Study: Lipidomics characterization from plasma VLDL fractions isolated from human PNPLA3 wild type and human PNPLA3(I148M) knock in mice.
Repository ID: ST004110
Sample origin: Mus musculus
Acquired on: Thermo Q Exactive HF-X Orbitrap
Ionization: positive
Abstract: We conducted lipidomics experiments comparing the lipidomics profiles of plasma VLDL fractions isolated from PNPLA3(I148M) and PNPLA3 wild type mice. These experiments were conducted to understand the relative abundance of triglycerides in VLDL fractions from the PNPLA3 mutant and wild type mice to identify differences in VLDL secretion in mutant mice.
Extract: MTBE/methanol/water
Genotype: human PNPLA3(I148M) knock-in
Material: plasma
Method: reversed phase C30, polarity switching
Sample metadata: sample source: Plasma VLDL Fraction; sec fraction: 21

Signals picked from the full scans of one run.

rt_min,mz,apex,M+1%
19.73,261.1962,1.5e5,-
19.73,271.1764,1.3e5,-
19.73,321.2038,1.2e5,-
19.74,272.1548,3.0e5,-
19.74,735.6379,1.8e5,-
19.74,203.1504,1.2e5,-
19.74,335.9781,1.1e5,-
19.74,354.2852,1.1e5,-
19.76,791.6928,2.3e5,-
19.76,327.1777,1.9e5,-
19.76,224.1501,1.6e5,-
19.76,384.3473,1.6e5,-
19.76,766.7176,1.6e5,-
19.76,258.1562,1.5e5,-
19.76,339.2138,1.4e5,-
19.76,432.2382,1.4e5,-
19.76,222.1713,1.4e5,-
19.78,420.3319,1.7e5,-
19.78,264.1813,1.4e5,-
19.78,409.3717,1.2e5,-
19.79,219.1450,2.5e5,-
19.79,421.3520,2.2e5,-
19.79,311.1446,2.1e5,-
19.79,440.3138,1.3e5,-
19.79,875.7562,1.2e5,-
19.79,249.1335,1.2e5,-
19.81,237.1336,2.7e5,-
19.81,989.7010,2.1e5,-
19.81,309.2034,1.9e5,-
19.81,801.4952,1.8e5,-
19.81,257.1360,1.6e5,-
19.81,686.6563,1.4e5,-
19.81,329.1570,1.3e5,-
19.81,301.1261,1.3e5,-
19.81,444.3237,1.3e5,-
19.81,634.6337,1.2e5,-
19.81,357.1518,1.1e5,-
19.81,261.2424,1.1e5,-
19.82,751.6333,2.0e5,-
19.82,840.7083,1.8e5,-
19.82,497.4245,1.2e5,-
19.82,667.6630,1.2e5,-
19.85,995.7883,2.8e5,45
19.85,232.1545,2.1e5,-
19.85,414.2698,1.5e5,-
19.85,413.3236,1.4e5,-
19.85,251.1252,1.2e5,-
19.86,847.6795,2.1e5,-
19.86,267.1569,1.5e5,-
19.88,372.2801,1.8e5,-
19.88,689.6431,1.6e5,-
19.88,360.1804,1.3e5,-
19.88,204.1239,1.3e5,-
19.89,399.3083,4.7e5,-
19.89,510.4039,1.7e5,-
19.89,333.2398,1.5e5,-
19.89,535.5027,1.3e5,-
19.89,305.1573,1.2e5,-
19.89,293.2086,1.2e5,-
19.91,341.2662,4.2e5,-
19.91,989.7956,3.7e5,75
19.91,897.6946,3.7e5,56
19.91,986.8900,2.7e5,-
19.91,633.6303,2.5e5,-
19.91,437.1935,2.0e5,-
19.91,452.3582,1.9e5,-
19.91,212.1757,1.8e5,-
19.91,743.6781,1.8e5,-
19.91,814.7149,1.7e5,-
19.91,744.6735,1.7e5,-
19.91,939.7756,1.7e5,-
19.91,214.1802,1.6e5,-
19.91,335.2190,1.6e5,-
19.91,266.1475,1.6e5,-
19.91,281.1721,1.5e5,-
19.92,226.9515,3.2e5,-
19.92,276.1068,3.2e5,-
19.92,325.1982,1.9e5,-
19.92,311.2558,1.8e5,-
19.92,313.1982,1.8e5,-
19.92,207.1492,1.5e5,-
19.92,279.1573,1.3e5,-
19.92,444.3236,1.3e5,-
19.92,258.1561,1.2e5,-
19.92,341.2298,1.2e5,-
19.94,392.3134,3.5e5,-
19.94,221.1759,2.2e5,-
19.94,947.7106,1.9e5,-
19.94,202.1438,1.8e5,-
19.94,408.3323,1.6e5,-
19.94,406.2931,1.6e5,-
19.94,483.2718,1.5e5,-
19.94,321.2644,1.5e5,-
19.94,672.5263,1.3e5,-
19.95,369.3496,1.6e5,-
19.97,251.1115,4.2e5,-
19.97,344.1761,3.3e5,-
19.97,901.7172,3.1e5,-
19.97,409.1982,2.0e5,-
19.97,252.1448,1.9e5,-
19.97,453.3982,1.8e5,-
19.97,867.7274,1.7e5,-
19.97,297.1670,1.7e5,-
19.97,323.2189,1.6e5,-
19.97,320.2558,1.6e5,-
19.97,295.2246,1.4e5,-
19.97,240.1080,1.4e5,-
19.98,966.7959,2.7e5,-
19.98,263.1492,2.1e5,-
19.98,257.1722,1.9e5,-
19.98,341.1569,1.7e5,-
20.00,965.7001,4.1e5,69
20.00,280.1760,2.0e5,-
20.00,244.1405,1.6e5,-
20.01,877.7844,3.1e5,-
20.01,457.2773,2.3e5,-
20.01,313.1620,1.7e5,-
20.01,323.1825,1.6e5,-
20.01,337.1603,1.5e5,-
20.01,210.0850,1.5e5,-
20.01,419.3148,1.4e5,-
20.01,279.1439,1.2e5,-
20.02,295.2492,1.8e5,-
20.02,337.2345,1.8e5,-
20.02,407.3349,1.7e5,-
20.02,637.6248,1.6e5,-
20.02,278.1601,1.5e5,-
20.02,373.1832,1.4e5,-
20.02,283.1875,1.3e5,-
20.02,689.6926,1.2e5,-
20.04,432.2805,1.9e5,-
20.04,230.2478,1.3e5,-
20.05,376.3186,4.3e5,-
20.05,295.2128,2.3e5,-
20.05,686.6570,1.4e5,-
20.05,229.1048,1.3e5,-
20.05,271.1764,1.3e5,-
20.05,293.2087,1.2e5,-
20.07,255.1450,1.9e5,-
20.07,222.1349,1.6e5,-
20.07,689.6428,1.6e5,-
20.07,277.0692,1.3e5,-
20.07,262.0503,1.1e5,-
20.08,209.1650,1.6e5,-
20.10,267.1568,1.8e5,-
20.10,277.2022,1.7e5,-
20.10,339.2139,1.5e5,-
20.10,207.1493,1.4e5,-
20.11,999.7423,4.2e5,83
20.11,266.1728,2.5e5,-
20.11,496.3849,1.7e5,-
20.11,258.1561,1.4e5,-
20.13,939.7769,2.5e5,51
20.13,847.6793,2.5e5,-
20.13,444.3238,1.2e5,-
20.13,264.1813,1.2e5,-
20.14,923.7129,3.1e5,73
20.14,615.4880,1.8e5,-
20.14,989.7949,1.7e5,-
20.14,477.4784,1.4e5,-
20.14,620.5989,1.4e5,-
20.16,973.7268,5.0e5,85
20.17,235.1552,2.6e5,-
20.17,286.2376,1.3e5,-
20.17,204.1240,1.3e5,-
20.19,823.6795,4.3e5,-
20.19,350.2664,3.4e5,-
20.19,941.6999,2.2e5,-
20.19,239.0802,2.1e5,-
20.19,356.2854,1.9e5,-
20.20,281.1722,1.4e5,-
20.20,301.1262,1.3e5,-
20.20,381.3406,1.3e5,-
20.21,932.7711,3.5e5,62
20.21,856.7409,1.9e5,-
20.21,293.1721,1.7e5,-
20.21,814.7150,1.5e5,-
20.23,824.6837,2.7e5,-
20.23,797.6634,2.3e5,-
20.23,265.2022,2.1e5,-
20.23,877.7840,2.1e5,-
20.23,372.2804,2.0e5,-
20.23,392.2879,1.5e5,-
20.23,313.1982,1.5e5,-
20.23,466.3765,1.4e5,-
20.23,373.1831,1.4e5,-
20.24,619.5963,2.9e5,-
20.24,882.7537,2.6e5,-
20.24,331.2092,2.0e5,-
20.24,469.3934,1.8e5,-
20.24,432.2804,1.6e5,-
20.24,202.1438,1.5e5,-
20.24,889.7624,1.5e5,-
20.26,452.3581,1.8e5,-
20.26,217.1198,1.6e5,-
20.26,414.2699,1.5e5,-
20.26,271.1765,1.4e5,-
20.26,212.1396,1.3e5,-
20.26,343.2459,1.3e5,-
20.26,325.2598,1.3e5,-
20.27,993.8143,2.3e5,-
20.27,278.1600,1.4e5,-
20.29,915.7768,4.9e5,59
20.29,224.8368,2.3e5,-
20.29,761.6716,2.1e5,-
20.29,928.7339,2.1e5,-
20.29,226.1298,2.0e5,-
20.29,876.7599,1.8e5,-
20.29,483.2721,1.5e5,-
20.29,689.6412,1.5e5,-
20.29,432.2387,1.3e5,-
20.29,217.6902,1.3e5,-
20.30,1041.8245,5.3e5,77
20.30,880.7192,2.5e5,-
20.30,998.8075,2.3e5,-
20.30,542.4268,2.2e5,-
20.30,263.1492,2.1e5,-
20.30,214.0499,2.0e5,-
20.30,228.1457,1.5e5,-
20.30,297.1671,1.5e5,-
20.32,915.6849,1.9e5,-
20.32,892.6878,1.8e5,-
20.32,254.1611,1.5e5,-
20.33,1015.8113,2.9e5,82
20.33,913.7985,2.0e5,-
20.33,496.3844,1.4e5,-
20.35,246.1203,1.9e5,-
20.35,340.3323,1.6e5,-
20.35,969.8901,1.6e5,-
20.35,751.6325,1.5e5,-
20.35,321.2644,1.5e5,-
20.35,261.2425,1.5e5,-
20.36,204.1595,2.1e5,-
20.37,917.6990,3.9e5,74
20.37,210.1602,2.7e5,-
20.37,345.1884,2.5e5,-
20.37,224.1876,2.2e5,-
20.37,952.7978,2.1e5,-
20.37,224.1942,2.0e5,-
20.37,320.2557,1.7e5,-
20.37,765.7197,1.7e5,-
20.37,323.1826,1.7e5,-
20.37,438.2277,1.5e5,-
20.39,766.7182,2.0e5,-
20.39,337.2342,1.9e5,-
20.39,341.1568,1.9e5,-
20.39,939.8129,1.6e5,-
20.39,301.1259,1.4e5,-
20.40,235.1302,2.4e5,-
20.40,469.3932,2.0e5,-
20.40,255.1450,1.8e5,-
20.40,353.2298,1.1e5,-
20.42,259.1401,3.2e5,-
20.42,269.1721,3.1e5,-
20.42,221.1012,2.6e5,-
20.42,883.7588,2.5e5,-
20.42,437.1932,2.4e5,-
20.42,918.7552,2.4e5,-
20.42,311.1827,2.1e5,-
20.42,740.5780,1.8e5,-
20.45,421.3518,2.4e5,-
20.46,967.7155,4.8e5,-
20.46,295.1877,3.6e5,-
20.46,207.0853,3.1e5,-
20.46,934.7866,2.6e5,-
20.46,679.6352,2.3e5,-
20.46,283.1873,1.7e5,-
20.46,231.1195,1.6e5,-
20.46,267.1566,1.5e5,-
20.48,236.6911,3.5e5,-
20.48,1013.8291,2.6e5,-
20.48,236.9421,2.5e5,-
20.48,937.7983,2.5e5,-
20.48,1002.8131,2.4e5,-
20.48,236.6984,2.3e5,-
20.48,932.9213,2.1e5,-
20.48,240.1706,2.1e5,-
20.48,477.4781,1.9e5,-
20.48,240.1529,1.8e5,-
20.48,780.7083,1.8e5,-
20.48,430.3642,1.6e5,-
20.48,381.3402,1.5e5,-
20.48,743.6776,1.5e5,-
20.48,277.2020,1.3e5,-
20.49,987.8122,4.5e5,98
20.49,277.1283,3.8e5,-
20.49,891.6852,2.8e5,-
20.49,294.1550,2.2e5,-
20.49,875.7563,2.2e5,77
20.49,228.1456,2.1e5,-
20.49,236.9492,2.1e5,-
20.49,217.6841,2.0e5,-
20.51,996.8003,4.8e5,91
20.51,1077.8810,3.1e5,-
20.51,575.5033,2.4e5,-
20.51,938.8010,2.4e5,-
20.51,962.8114,2.1e5,-
20.51,240.1453,1.9e5,-
20.51,210.0984,1.8e5,-
20.51,252.1450,1.8e5,-
20.51,701.5828,1.6e5,-
20.52,963.8132,5.0e5,67
20.52,275.1236,4.3e5,-
20.52,976.7995,4.2e5,-
20.52,230.1947,3.8e5,-
20.52,230.4382,3.8e5,-
20.52,973.8669,3.2e5,71
20.52,975.8100,2.9e5,-
20.52,230.4453,2.5e5,-
20.52,717.6141,2.4e5,-
20.52,388.2542,2.3e5,-
20.52,926.7814,1.9e5,-
20.52,213.1710,1.9e5,-
20.52,1071.9385,1.8e5,-
20.52,323.2187,1.6e5,-
20.52,279.1441,1.5e5,-
20.53,374.3028,4.1e5,-
20.53,255.0749,3.2e5,-
20.53,212.1394,2.2e5,-
20.53,321.2641,2.2e5,-
20.53,283.2129,2.1e5,-
20.55,806.7237,2.8e5,-
20.55,453.3980,2.1e5,-
20.55,210.1795,1.9e5,-
20.56,244.1405,1.8e5,-
20.56,309.2032,1.6e5,-
20.56,301.1261,1.5e5,-
20.58,722.5891,4.5e5,-
20.58,929.7935,1.7e5,-
20.58,243.1815,1.6e5,-
20.58,644.4948,1.5e5,-
20.59,889.7258,3.1e5,-
20.59,759.6736,2.4e5,-
20.59,313.9962,2.1e5,-
20.59,496.3848,1.8e5,-
20.59,254.1610,1.7e5,-
20.59,202.1437,1.7e5,-
20.61,215.0791,3.7e5,-
20.61,329.1933,2.1e5,-
20.61,457.2771,1.7e5,-
20.61,990.8676,1.7e5,-
20.61,281.1596,1.6e5,-
20.61,343.2457,1.4e5,-
20.62,409.3121,3.1e5,-
20.62,849.6951,2.5e5,-
20.62,725.6879,2.0e5,-
20.62,977.7569,1.9e5,-
20.62,766.7181,1.7e5,-
20.64,277.1405,3.2e5,-
20.64,409.1981,1.4e5,-
20.64,293.1719,1.2e5,-
20.65,226.0991,2.4e5,-
20.65,231.1350,2.2e5,-
20.65,584.4733,2.0e5,-
20.65,551.2408,1.9e5,-
20.65,207.1492,1.7e5,-
20.65,408.3323,1.6e5,-
20.67,944.7209,3.6e5,-
20.67,943.7163,3.3e5,-
20.67,746.6608,2.5e5,-
20.67,911.7874,2.0e5,-
20.67,230.9426,1.8e5,-
20.67,406.2929,1.8e5,-
20.67,453.3252,1.6e5,-
20.67,272.1856,1.5e5,-
20.68,224.1945,2.9e5,-
20.68,230.6915,2.5e5,-
20.68,432.2380,1.9e5,-
20.68,818.7229,1.8e5,-
20.68,705.5916,1.8e5,-
20.68,240.1454,1.6e5,-
20.68,483.2720,1.6e5,-
20.68,477.4783,1.5e5,-
20.70,224.1876,4.0e5,-
20.70,785.6885,3.1e5,-
20.70,954.7603,2.9e5,-
20.70,224.4386,2.4e5,-
20.70,289.1621,2.3e5,-
20.70,331.2091,2.0e5,-
20.70,743.6782,2.0e5,-
20.70,244.1403,1.8e5,-
20.70,591.5649,1.8e5,-
20.70,224.4450,1.7e5,-
20.71,998.8170,5.2e5,64
20.71,963.8143,3.6e5,95
20.71,268.1021,2.5e5,-
20.73,295.1512,2.3e5,-
20.73,469.3935,2.2e5,-
20.73,510.4042,2.2e5,-
20.73,726.6114,2.1e5,-
20.74,425.3664,2.7e5,-
20.74,283.1871,1.7e5,-
20.74,425.2873,1.5e5,-
20.75,269.1604,2.4e5,-
20.75,231.1195,1.7e5,-
20.77,211.6840,4.0e5,-
20.77,211.9350,2.4e5,-
20.78,738.6034,3.8e5,-
20.78,889.7987,3.6e5,-
20.78,211.6901,3.1e5,-
